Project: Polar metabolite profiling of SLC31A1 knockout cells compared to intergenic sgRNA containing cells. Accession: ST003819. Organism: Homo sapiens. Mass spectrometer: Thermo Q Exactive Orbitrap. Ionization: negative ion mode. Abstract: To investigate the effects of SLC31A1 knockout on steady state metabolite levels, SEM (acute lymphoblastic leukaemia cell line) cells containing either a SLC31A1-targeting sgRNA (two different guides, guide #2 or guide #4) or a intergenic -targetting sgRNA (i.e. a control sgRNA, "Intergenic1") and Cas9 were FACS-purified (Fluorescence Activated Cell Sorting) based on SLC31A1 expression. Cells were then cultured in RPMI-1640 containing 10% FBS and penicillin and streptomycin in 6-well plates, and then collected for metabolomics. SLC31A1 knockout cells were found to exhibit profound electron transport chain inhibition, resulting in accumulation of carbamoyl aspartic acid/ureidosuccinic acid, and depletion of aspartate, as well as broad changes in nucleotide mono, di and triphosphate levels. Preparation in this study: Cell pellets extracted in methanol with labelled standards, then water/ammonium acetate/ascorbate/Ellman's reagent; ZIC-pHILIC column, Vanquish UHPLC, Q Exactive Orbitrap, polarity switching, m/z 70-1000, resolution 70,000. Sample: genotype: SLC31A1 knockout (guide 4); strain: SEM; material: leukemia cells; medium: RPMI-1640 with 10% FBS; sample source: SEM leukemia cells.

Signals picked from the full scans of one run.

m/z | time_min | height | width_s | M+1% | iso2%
94.981 | 0.50 | 3.6e6 | 6 | - | -
245.971 | 0.76 | 2.6e6 | 63 | - | -
94.981 | 1.15 | 3.8e6 | 11 | - | -
94.981 | 1.39 | 3.9e6 | 28 | - | -
885.556 | 1.53 | 5.1e6 | 12 | 52 | -
788.551 | 1.53 | 3.0e6 | 15 | 48 | 20
654.304 | 1.55 | 5.5e6 | 9 | 28 | 5
339.200 | 1.61 | 8.2e6 | 14 | 21 | 4
325.184 | 1.64 | 3.9e7 | 14 | 20 | 4
374.245 | 1.64 | 3.9e6 | 11 | 26 | 4
311.169 | 1.66 | 5.7e7 | 13 | 19 | 5
283.264 | 1.68 | 8.4e6 | 15 | 21 | 3
846.593 | 1.68 | 2.7e6 | 28 | 53 | -
297.153 | 1.70 | 3.6e7 | 13 | 16 | 4
820.575 | 1.70 | 3.9e6 | 30 | - | -
255.233 | 1.72 | 1.7e7 | 15 | 19 | -
265.029 | 1.72 | 4.3e6 | 13 | 13 | -
422.996 | 1.74 | 3.2e8 | 13 | 19 | 8
333.014 | 1.74 | 5.4e7 | 13 | 16 | 17
306.985 | 1.74 | 4.0e7 | 11 | 14 | 9
735.175 | 1.74 | 9.9e6 | 10 | 40 | 19
721.160 | 1.74 | 7.3e6 | 10 | 41 | 19
364.985 | 1.74 | 5.9e6 | 13 | 21 | 16
749.194 | 1.74 | 5.8e6 | 11 | 40 | 17
454.968 | 1.74 | 5.4e6 | 14 | - | -
347.035 | 1.74 | 4.9e6 | 11 | 15 | 8
276.987 | 1.74 | 3.6e6 | 11 | 16 | 12
260.992 | 1.74 | 3.1e6 | 11 | 12 | 9
379.007 | 1.76 | 3.9e8 | 13 | 17 | 8
226.018 | 1.76 | 1.3e8 | 13 | 9 | 4
153.997 | 1.76 | 9.4e7 | 13 | 7 | 5
847.007 | 1.76 | 4.7e7 | 10 | 41 | 23
242.013 | 1.76 | 2.5e7 | 13 | 10 | 5
350.975 | 1.76 | 2.5e7 | 13 | 16 | 9
152.989 | 1.76 | 6.8e6 | 13 | 9 | 9
94.980 | 1.76 | 4.0e6 | 16 | - | -
180.013 | 1.76 | 3.4e6 | 11 | 8 | -
275.979 | 1.76 | 3.2e6 | 13 | - | -
332.006 | 1.78 | 9.0e6 | 11 | - | -
349.009 | 1.78 | 6.9e6 | 13 | 20 | 10
169.992 | 1.78 | 3.3e6 | 17 | - | -
408.980 | 1.80 | 2.5e6 | 11 | 22 | 31
547.962 | 1.89 | 2.5e7 | 13 | 25 | 41
157.123 | 1.93 | 4.7e6 | 8 | 13 | -
192.049 | 1.99 | 5.8e6 | 9 | 11 | 9
333.092 | 1.99 | 3.2e6 | 9 | 18 | 5
143.108 | 2.01 | 2.7e6 | 6 | 9 | -
242.176 | 2.08 | 4.0e6 | 8 | 14 | -
129.092 | 2.14 | 2.8e6 | 7 | 9 | -
197.009 | 2.16 | 1.2e7 | 8 | 8 | 1
299.041 | 2.18 | 2.4e6 | 9 | 15 | -
646.988 | 2.20 | 2.6e6 | 8 | 27 | 14
120.999 | 2.22 | 7.7e6 | 5 | - | -
153.023 | 2.22 | 4.9e6 | 7 | 4 | 5
94.981 | 2.24 | 4.3e6 | 25 | - | -
115.076 | 2.26 | 2.9e6 | 8 | 6 | -
155.986 | 2.30 | 1.3e7 | 13 | 7 | 37
161.036 | 2.30 | 4.0e6 | 13 | 10 | -
199.976 | 2.30 | 2.5e6 | 12 | 9 | 32
122.007 | 2.37 | 2.6e6 | 13 | - | -
120.999 | 2.41 | 1.2e7 | 12 | - | -
161.989 | 2.41 | 4.8e6 | 15 | - | -
135.056 | 2.45 | 3.0e6 | 13 | - | -
122.007 | 2.55 | 4.2e6 | 10 | - | -
94.980 | 2.66 | 4.4e6 | 13 | - | -
170.001 | 2.78 | 1.0e7 | 13 | 9 | 34
178.992 | 2.85 | 2.0e8 | 102 | 7 | 5
148.994 | 2.85 | 1.2e8 | 105 | 8 | 5
222.982 | 2.85 | 7.5e7 | 81 | 8 | 4
446.971 | 2.85 | 7.5e7 | 79 | 19 | 8
193.008 | 2.85 | 4.5e7 | 109 | 9 | -
164.989 | 2.85 | 3.1e7 | 104 | 8 | -
169.992 | 2.85 | 2.8e7 | 82 | - | -
120.999 | 2.85 | 1.8e7 | 35 | 7 | 2
147.020 | 2.85 | 1.0e7 | 98 | 10 | 1
150.002 | 2.85 | 9.8e6 | 102 | - | -
138.020 | 2.85 | 8.8e6 | 44 | - | -
136.994 | 2.85 | 6.3e6 | 80 | - | -
122.007 | 2.85 | 5.6e6 | 32 | 6 | -
220.019 | 2.85 | 3.4e6 | 100 | - | -
161.989 | 2.87 | 6.8e6 | 59 | - | -
94.981 | 2.91 | 4.6e6 | 18 | - | -
209.009 | 2.91 | 3.0e6 | 11 | 12 | -
227.020 | 2.99 | 4.5e6 | 13 | 12 | -
94.981 | 3.07 | 4.1e6 | 6 | - | -
154.015 | 3.16 | 2.9e6 | 14 | 7 | -
122.007 | 3.24 | 4.5e6 | 12 | - | -
120.999 | 3.26 | 1.7e7 | 21 | - | -
257.030 | 3.32 | 4.4e6 | 30 | 11 | -
122.007 | 3.35 | 5.1e6 | 28 | - | -
460.904 | 3.39 | 8.2e6 | 41 | 19 | -
138.020 | 3.39 | 7.2e6 | 16 | - | -
459.912 | 3.41 | 9.1e6 | 40 | - | -
120.999 | 3.43 | 1.7e7 | 42 | - | -
127.004 | 3.43 | 2.4e6 | 14 | - | -
124.991 | 3.45 | 8.6e6 | 10 | - | -
110.991 | 3.47 | 3.8e6 | 8 | - | -
458.909 | 3.49 | 5.0e7 | 44 | - | -
161.989 | 3.53 | 6.1e6 | 38 | 11 | -
94.980 | 3.58 | 4.9e6 | 16 | - | -
124.994 | 3.62 | 4.2e6 | 13 | - | -
121.041 | 3.62 | 3.1e6 | 16 | 9 | -
123.056 | 3.62 | 2.4e6 | 19 | 8 | -
138.986 | 3.66 | 5.0e6 | 9 | - | -
138.020 | 3.68 | 8.1e6 | 19 | - | -
123.009 | 3.77 | 5.5e6 | 15 | - | -
427.940 | 3.79 | 8.8e7 | 31 | - | -
429.935 | 3.79 | 1.0e7 | 32 | - | -
854.888 | 3.79 | 7.2e6 | 19 | 32 | 31
339.961 | 3.79 | 3.9e6 | 34 | - | -
340.953 | 3.79 | 3.9e6 | 30 | 18 | -
430.927 | 3.79 | 2.7e6 | 25 | - | -
426.913 | 3.79 | 2.6e6 | 21 | - | -
289.954 | 3.83 | 4.8e6 | 37 | - | -
122.007 | 3.83 | 3.7e6 | 18 | - | -
426.937 | 3.85 | 4.8e8 | 33 | - | -
428.932 | 3.85 | 6.0e7 | 32 | - | -
292.964 | 3.85 | 3.1e7 | 36 | - | -
338.958 | 3.85 | 3.0e7 | 31 | - | -
294.960 | 3.85 | 4.2e6 | 36 | - | -
126.968 | 3.87 | 1.9e7 | 38 | - | -
170.958 | 3.87 | 4.9e6 | 34 | - | -
94.981 | 3.87 | 4.7e6 | 36 | - | -
154.963 | 3.89 | 3.8e7 | 45 | - | -
228.951 | 3.89 | 1.4e7 | 37 | - | -
142.963 | 3.89 | 1.1e7 | 36 | 7 | 9
153.992 | 3.89 | 4.3e6 | 23 | 10 | -
136.004 | 3.89 | 4.0e6 | 36 | - | -
156.959 | 3.89 | 3.7e6 | 34 | - | -
114.968 | 3.89 | 3.6e6 | 36 | - | -
426.967 | 3.89 | 3.1e6 | 31 | - | -
117.019 | 3.91 | 7.2e6 | 6 | 7 | -
382.947 | 3.91 | 5.7e6 | 34 | - | -
293.968 | 3.91 | 4.7e6 | 33 | - | -
184.961 | 3.93 | 7.2e7 | 39 | 7 | 10
153.007 | 3.93 | 2.7e6 | 33 | - | -
291.956 | 3.95 | 3.6e6 | 34 | - | -
261.958 | 3.97 | 2.5e6 | 25 | - | -
169.992 | 3.98 | 3.6e7 | 21 | - | -
145.014 | 4.00 | 8.2e6 | 10 | - | -
139.989 | 4.00 | 5.1e6 | 7 | - | -
155.966 | 4.00 | 2.5e6 | 36 | - | -
822.914 | 4.06 | 1.1e7 | 33 | 38 | -
110.991 | 4.08 | 4.3e7 | 24 | - | -
169.992 | 4.10 | 5.9e7 | 7 | - | -
153.992 | 4.10 | 5.7e6 | 8 | - | -
127.004 | 4.14 | 2.6e6 | 18 | - | -
824.911 | 4.16 | 3.8e6 | 23 | - | -
139.989 | 4.18 | 1.5e7 | 9 | - | -
618.957 | 4.21 | 4.9e6 | 25 | 34 | -
87.996 | 4.21 | 2.8e6 | 13 | - | -
229.959 | 4.23 | 5.1e6 | 87 | - | -
106.996 | 4.25 | 3.9e6 | 13 | - | -
154.985 | 4.29 | 7.7e6 | 33 | - | -
94.996 | 4.31 | 2.4e6 | 26 | - | -
110.991 | 4.35 | 6.6e7 | 21 | - | -
139.989 | 4.35 | 2.1e7 | 10 | - | -
153.992 | 4.35 | 9.7e6 | 73 | - | -
395.174 | 4.35 | 5.3e6 | 22 | - | -
87.997 | 4.35 | 4.7e6 | 8 | - | -
155.976 | 4.39 | 3.0e6 | 42 | - | -
120.999 | 4.40 | 6.9e6 | 36 | - | -
394.930 | 4.42 | 5.5e6 | 10 | - | -
154.996 | 4.44 | 3.5e6 | 22 | - | -
138.020 | 4.46 | 2.7e7 | 30 | - | -
87.997 | 4.46 | 5.8e6 | 9 | - | -
258.097 | 4.52 | 4.3e6 | 21 | - | -
151.981 | 4.54 | 7.6e6 | 33 | - | -
112.987 | 4.54 | 5.2e6 | 28 | - | -
123.994 | 4.56 | 4.3e6 | 53 | - | -
87.996 | 4.58 | 6.0e6 | 5 | - | -
106.996 | 4.58 | 5.8e6 | 15 | - | -
257.959 | 4.58 | 4.7e6 | 28 | - | -
200.984 | 4.58 | 2.4e6 | 21 | - | -
247.977 | 4.60 | 3.1e6 | 55 | - | -
110.991 | 4.61 | 6.9e7 | 20 | - | -
395.180 | 4.61 | 4.3e6 | 25 | - | -
202.987 | 4.61 | 3.7e6 | 65 | - | -
189.979 | 4.61 | 3.5e6 | 49 | - | -
258.027 | 4.61 | 2.4e6 | 5 | - | -
261.974 | 4.63 | 6.0e6 | 33 | - | -
106.996 | 4.63 | 5.4e6 | 21 | - | -
790.866 | 4.63 | 3.8e6 | 13 | - | -
228.008 | 4.63 | 2.9e6 | 53 | - | -
212.984 | 4.65 | 8.7e6 | 69 | 19 | -
257.870 | 4.65 | 8.0e6 | 19 | - | -
258.089 | 4.65 | 6.8e6 | 26 | - | -
395.169 | 4.65 | 5.2e6 | 33 | - | -
188.984 | 4.65 | 4.4e6 | 61 | - | -
154.996 | 4.65 | 3.1e6 | 24 | - | -
256.974 | 4.67 | 6.1e6 | 45 | - | -
212.018 | 4.67 | 3.2e6 | 20 | - | -
236.969 | 4.67 | 2.5e6 | 34 | - | -
153.992 | 4.69 | 8.4e6 | 42 | - | -
234.969 | 4.69 | 5.2e6 | 23 | - | -
260.969 | 4.69 | 4.2e6 | 63 | - | -
243.985 | 4.69 | 2.9e6 | 34 | - | -
230.990 | 4.71 | 3.0e7 | 71 | - | -
200.018 | 4.71 | 2.9e7 | 69 | - | -
257.872 | 4.71 | 9.0e6 | 30 | - | -
185.969 | 4.71 | 5.9e6 | 78 | - | -
232.993 | 4.71 | 5.0e6 | 59 | - | -
226.009 | 4.71 | 4.9e6 | 31 | - | -
214.987 | 4.71 | 4.6e6 | 52 | - | -
87.885 | 4.73 | 2.4e7 | 29 | - | -
171.988 | 4.73 | 7.5e6 | 61 | - | -
139.023 | 4.73 | 3.2e6 | 10 | - | -
260.980 | 4.75 | 4.1e7 | 70 | - | -
124.994 | 4.75 | 1.1e7 | 101 | - | -
394.756 | 4.75 | 6.0e6 | 45 | - | -
111.994 | 4.75 | 5.5e6 | 64 | - | -
107.991 | 4.77 | 7.7e6 | 94 | - | -
177.979 | 4.77 | 4.8e6 | 49 | - | -
246.985 | 4.77 | 3.2e6 | 37 | - | -
140.990 | 4.77 | 2.6e6 | 41 | - | -
213.992 | 4.79 | 2.0e7 | 69 | - | -
151.981 | 4.79 | 8.7e6 | 14 | - | -
198.002 | 4.79 | 4.5e6 | 53 | - | -
207.982 | 4.79 | 3.5e6 | 40 | - | -
176.984 | 4.79 | 3.0e6 | 33 | - | -
87.885 | 4.83 | 2.7e7 | 8 | - | -
398.956 | 4.83 | 6.1e6 | 51 | - | -
173.007 | 4.83 | 3.5e6 | 16 | - | -
395.007 | 4.84 | 4.0e6 | 18 | - | -
257.866 | 4.84 | 4.0e6 | 8 | - | -
257.970 | 4.86 | 2.1e7 | 70 | - | -
258.093 | 4.86 | 8.6e6 | 54 | - | -
215.995 | 4.86 | 7.8e6 | 53 | - | -
395.171 | 4.86 | 6.4e6 | 39 | - | -
259.984 | 4.88 | 3.3e8 | 73 | - | -
351.979 | 4.88 | 2.0e7 | 72 | - | -
196.979 | 4.88 | 1.9e7 | 64 | - | -
274.980 | 4.88 | 1.1e7 | 65 | - | -
204.979 | 4.88 | 9.1e6 | 70 | - | -
257.963 | 4.88 | 9.0e6 | 68 | - | -
258.096 | 4.88 | 5.9e6 | 6 | - | -
225.997 | 4.88 | 4.4e6 | 51 | - | -
214.995 | 4.88 | 3.5e6 | 52 | - | -
152.989 | 4.90 | 1.6e8 | 81 | 6 | 2
169.992 | 4.90 | 1.3e8 | 48 | - | -
122.991 | 4.90 | 4.9e7 | 79 | - | -
232.974 | 4.90 | 3.6e7 | 72 | - | -
244.973 | 4.90 | 1.1e7 | 68 | - | -
151.981 | 4.90 | 9.4e6 | 9 | - | -
306.971 | 4.90 | 5.0e6 | 25 | - | -
208.974 | 4.90 | 2.5e6 | 50 | - | -
168.984 | 4.92 | 1.6e7 | 88 | - | -
259.970 | 4.92 | 3.7e6 | 70 | - | -
87.885 | 4.94 | 2.8e7 | 7 | - | -
227.005 | 4.94 | 2.0e7 | 70 | - | -
217.987 | 4.94 | 1.6e7 | 70 | - | -
790.866 | 4.94 | 4.6e6 | 9 | - | -
82.996 | 4.94 | 3.1e6 | 91 | - | -
202.995 | 4.94 | 2.7e6 | 15 | - | -
170.995 | 4.96 | 1.0e7 | 51 | - | -
232.986 | 4.96 | 4.1e6 | 18 | - | -
138.986 | 4.98 | 4.3e8 | 72 | 7 | -
230.982 | 4.98 | 1.1e7 | 68 | - | -
203.995 | 4.98 | 1.0e7 | 49 | - | -
201.992 | 4.98 | 1.0e7 | 72 | - | -
175.010 | 4.98 | 7.4e6 | 70 | - | -
226.009 | 4.98 | 5.1e6 | 33 | - | -
168.045 | 4.98 | 3.5e6 | 71 | - | -
257.981 | 5.00 | 3.1e9 | 72 | 14 | 9
229.987 | 5.00 | 2.5e8 | 70 | - | -
273.976 | 5.00 | 6.1e7 | 71 | - | -
231.990 | 5.00 | 3.0e7 | 70 | - | -
233.982 | 5.00 | 3.0e7 | 70 | 19 | -
260.987 | 5.00 | 2.9e7 | 69 | - | -
151.981 | 5.00 | 8.9e6 | 10 | - | -
301.011 | 5.00 | 7.7e6 | 65 | - | -
139.985 | 5.00 | 4.8e6 | 57 | - | -
245.981 | 5.02 | 2.1e7 | 71 | - | -
228.979 | 5.02 | 9.1e6 | 68 | - | -
304.978 | 5.02 | 8.3e6 | 71 | - | -
277.975 | 5.02 | 7.2e6 | 53 | - | -
184.023 | 5.02 | 3.6e6 | 29 | - | -
138.980 | 5.02 | 3.3e6 | 59 | - | -
350.975 | 5.04 | 1.4e8 | 75 | - | -
110.991 | 5.04 | 7.5e7 | 15 | - | -
205.987 | 5.04 | 3.2e7 | 70 | - | -
155.000 | 5.04 | 3.0e7 | 75 | 7 | -
87.885 | 5.04 | 2.7e7 | 7 | - | -
124.987 | 5.04 | 3.3e6 | 41 | - | -
353.974 | 5.04 | 2.7e6 | 14 | - | -
138.020 | 5.05 | 3.0e7 | 37 | 10 | -
198.990 | 5.05 | 1.2e7 | 65 | - | -
199.010 | 5.07 | 2.2e7 | 70 | - | -
394.930 | 5.07 | 8.4e6 | 7 | - | -
277.996 | 5.07 | 6.3e6 | 24 | - | -
152.985 | 5.07 | 3.8e6 | 23 | - | -
140.982 | 5.09 | 2.1e7 | 70 | - | -
201.002 | 5.09 | 7.5e6 | 64 | - | -
321.985 | 5.09 | 6.4e6 | 36 | - | -
235.977 | 5.09 | 3.7e6 | 62 | - | -
241.974 | 5.09 | 2.5e6 | 33 | - | -
398.967 | 5.11 | 6.1e6 | 44 | - | -
795.941 | 5.11 | 5.7e6 | 39 | - | -
306.971 | 5.11 | 5.3e6 | 20 | - | -
233.977 | 5.11 | 3.1e6 | 18 | - | -
243.990 | 5.11 | 2.4e6 | 38 | - | -
123.999 | 5.13 | 1.3e7 | 62 | - | -
135.986 | 5.13 | 8.0e6 | 91 | - | -
205.974 | 5.13 | 4.6e6 | 32 | - | -
154.996 | 5.13 | 3.9e6 | 20 | - | -
164.018 | 5.13 | 3.3e6 | 78 | - | -
394.965 | 5.15 | 3.1e9 | 79 | 16 | 8
98.743 | 5.15 | 6.7e6 | 75 | - | -
305.970 | 5.15 | 6.6e6 | 28 | - | -
243.985 | 5.15 | 3.5e6 | 28 | - | -
276.988 | 5.17 | 6.0e7 | 68 | - | -
87.885 | 5.17 | 3.3e7 | 10 | - | -
257.869 | 5.17 | 8.3e6 | 17 | - | -
275.972 | 5.17 | 7.3e6 | 54 | - | -
394.751 | 5.17 | 6.2e6 | 40 | - | -
278.983 | 5.17 | 5.4e6 | 25 | - | -
134.007 | 5.17 | 4.5e6 | 64 | - | -
228.997 | 5.17 | 4.0e6 | 71 | - | -
152.984 | 5.17 | 3.3e6 | 79 | - | -
352.981 | 5.17 | 2.8e6 | 69 | - | -
197.987 | 5.19 | 1.3e8 | 75 | - | -
303.974 | 5.19 | 5.2e7 | 70 | - | -
257.967 | 5.19 | 2.3e7 | 72 | - | -
151.981 | 5.19 | 9.0e6 | 6 | - | -
258.000 | 5.19 | 8.8e6 | 72 | - | -
174.002 | 5.19 | 4.8e6 | 59 | - | -
201.021 | 5.19 | 4.3e6 | 39 | - | -
395.185 | 5.19 | 3.4e6 | 11 | - | -
275.979 | 5.21 | 5.8e7 | 73 | - | -
87.884 | 5.21 | 1.0e7 | 17 | - | -
162.002 | 5.21 | 7.4e6 | 38 | - | -
306.967 | 5.21 | 7.0e6 | 71 | - | -
189.992 | 5.21 | 6.9e6 | 68 | - | -
169.992 | 5.23 | 1.4e8 | 25 | - | -
260.992 | 5.23 | 5.2e7 | 69 | 16 | 12
257.992 | 5.23 | 1.7e7 | 59 | - | -
394.986 | 5.23 | 1.6e7 | 63 | - | -
154.985 | 5.23 | 9.3e6 | 51 | - | -
277.990 | 5.23 | 7.0e6 | 52 | - | -
174.984 | 5.23 | 5.7e6 | 10 | - | -
258.004 | 5.23 | 4.7e6 | 6 | - | -
88.107 | 5.23 | 3.9e6 | 53 | - | -
218.990 | 5.23 | 2.9e6 | 36 | - | -
306.985 | 5.25 | 8.0e8 | 72 | 13 | 10
790.942 | 5.25 | 6.8e8 | 56 | 35 | 23
153.997 | 5.25 | 4.5e8 | 75 | - | -
110.991 | 5.25 | 7.2e7 | 17 | 6 | -
242.982 | 5.25 | 2.2e7 | 71 | - | -
394.992 | 5.25 | 2.1e7 | 80 | - | -
352.971 | 5.25 | 1.3e7 | 67 | 22 | -
87.997 | 5.25 | 1.1e7 | 45 | - | -
171.015 | 5.25 | 7.6e6 | 70 | - | -
123.986 | 5.25 | 3.5e6 | 40 | - | -
138.020 | 5.27 | 3.0e7 | 14 | - | -
139.989 | 5.27 | 2.8e7 | 21 | - | -
155.993 | 5.27 | 2.3e7 | 71 | 10 | -
231.982 | 5.27 | 2.3e7 | 71 | - | -
794.940 | 5.27 | 1.7e7 | 53 | - | -
172.023 | 5.27 | 1.1e7 | 68 | - | -
395.175 | 5.27 | 7.1e6 | 14 | - | -
257.875 | 5.27 | 6.4e6 | 40 | - | -
394.763 | 5.27 | 5.0e6 | 11 | - | -
94.996 | 5.27 | 4.1e6 | 49 | - | -
88.108 | 5.27 | 2.4e6 | 49 | - | -
216.979 | 5.28 | 1.4e7 | 71 | - | -
395.000 | 5.28 | 9.0e6 | 75 | - | -
258.090 | 5.28 | 8.3e6 | 20 | - | -
258.008 | 5.28 | 3.1e6 | 24 | - | -
261.981 | 5.30 | 2.4e7 | 72 | - | -
107.991 | 5.30 | 6.2e6 | 8 | - | -
199.982 | 5.32 | 7.2e6 | 69 | - | -
106.996 | 5.32 | 6.3e6 | 26 | - | -
206.990 | 5.32 | 4.4e6 | 68 | - | -
228.013 | 5.42 | 4.6e7 | 13 | 13 | 4
305.052 | 5.42 | 1.7e7 | 9 | 16 | -
126.986 | 5.42 | 3.4e6 | 32 | - | -
275.013 | 5.44 | 7.6e7 | 13 | 12 | 5
362.993 | 5.44 | 5.5e7 | 15 | 16 | -
758.971 | 5.44 | 3.1e7 | 14 | 33 | 17
269.039 | 5.44 | 2.0e7 | 11 | 15 | 4
272.002 | 5.44 | 1.3e7 | 11 | 15 | 5
198.015 | 5.44 | 4.4e6 | 13 | - | -
245.015 | 5.46 | 6.3e6 | 15 | - | -
147.030 | 5.46 | 6.2e6 | 11 | - | -
217.020 | 5.46 | 3.7e6 | 15 | - | -
171.078 | 5.48 | 2.7e6 | 11 | - | -
426.937 | 5.53 | 3.3e6 | 47 | - | -
130.087 | 5.61 | 4.9e6 | 13 | - | -
137.104 | 5.61 | 3.1e6 | 14 | - | -
89.024 | 5.63 | 6.2e6 | 5 | - | -
138.002 | 5.65 | 3.7e6 | 55 | - | -
94.980 | 5.69 | 4.9e6 | 51 | - | -
89.024 | 5.76 | 1.4e7 | 5 | 4 | -
181.992 | 5.76 | 3.6e6 | 61 | - | -
171.005 | 5.82 | 2.9e6 | 21 | - | -
89.024 | 5.84 | 1.6e7 | 13 | 4 | -
394.944 | 5.86 | 4.9e6 | 23 | - | -
172.025 | 5.97 | 2.9e6 | 45 | - | -
138.020 | 6.01 | 4.1e6 | 29 | - | -
130.087 | 6.01 | 3.6e6 | 9 | 7 | -
